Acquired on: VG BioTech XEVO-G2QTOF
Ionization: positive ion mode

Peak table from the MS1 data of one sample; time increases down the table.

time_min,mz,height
4.45,595.161,1.0e3
4.45,500.208,8.2e2
4.45,609.167,6.3e2
4.45,620.245,4.8e2
4.45,210.157,1.2e3
4.45,690.229,4.5e2
4.46,595.172,8.1e2
4.46,677.236,5.9e2
4.46,535.111,1.1e3
4.46,583.213,7.4e2
4.47,583.224,1.1e3
4.47,416.270,5.4e2
4.47,706.213,5.4e2
4.47,606.278,9.7e2
4.47,181.086,5.2e2
4.47,836.276,5.7e2
4.47,207.065,5.0e2
4.48,620.248,5.0e2
4.49,680.242,1.0e3
4.49,677.244,1.4e3
4.49,588.262,6.6e2
4.49,706.223,1.2e3
4.49,633.204,4.9e2
4.49,339.255,4.6e2
4.49,664.222,6.6e2
4.49,588.272,5.7e2
4.50,606.262,5.7e2
4.50,606.280,6.5e2
4.50,661.256,5.2e2
4.51,664.206,5.9e2
4.51,643.173,7.6e2
4.51,626.167,6.3e2
4.51,527.193,1.3e3
4.51,638.254,7.8e2
4.51,660.249,1.6e3
4.51,1048.437,7.1e2
4.52,435.123,1.1e3
4.52,393.196,5.0e2
4.52,1006.456,4.9e2
4.52,638.242,6.4e2
4.52,411.163,6.1e2
4.52,193.155,5.8e2
4.52,677.259,5.6e2
4.52,965.512,7.3e2
4.52,680.255,4.6e2
4.52,138.100,1.1e3
4.52,135.080,1.3e3
4.52,163.148,1.2e3
4.52,528.198,5.5e2
4.53,411.171,6.7e2
4.53,646.266,5.9e2
4.53,606.272,9.9e2
4.53,121.101,5.9e2
4.53,417.265,1.1e3
4.53,1060.425,9.3e2
4.53,606.257,8.3e2
4.53,353.197,6.5e2
4.53,652.220,6.4e2
4.53,578.282,6.0e2
4.53,509.183,1.4e3
4.53,417.270,1.1e3
4.53,491.172,6.9e2
4.53,424.121,5.5e2
4.53,576.279,5.2e2
4.53,372.212,1.2e3
4.53,638.254,8.7e2
4.53,393.190,8.1e2
4.53,679.230,4.8e2
4.53,596.314,7.1e2
4.53,1290.371,5.8e2
4.53,107.086,5.3e2
4.53,763.392,4.8e2
4.53,164.038,4.7e2
4.53,175.148,4.7e2
4.54,964.511,8.5e2
4.54,673.216,1.1e3
4.54,1291.403,5.1e2
4.54,780.275,4.7e2
4.54,677.254,5.2e2
4.54,135.116,4.7e2
4.54,1337.424,1.5e3
4.54,207.137,5.1e2
4.54,251.142,4.9e2
4.55,692.214,6.2e2
4.55,1338.449,5.5e2
4.55,576.295,5.2e2
4.55,510.184,5.1e2
4.55,340.197,4.8e2
4.55,629.151,1.3e3
4.55,646.272,6.0e2
4.55,674.216,4.5e2
4.55,1337.446,9.2e2
4.55,193.153,5.8e2
4.55,812.276,5.3e2
4.56,606.265,1.6e3
4.56,251.138,5.8e2
4.56,638.246,5.5e2
4.56,211.169,1.5e3
4.56,660.231,6.1e2
4.57,560.269,5.8e2
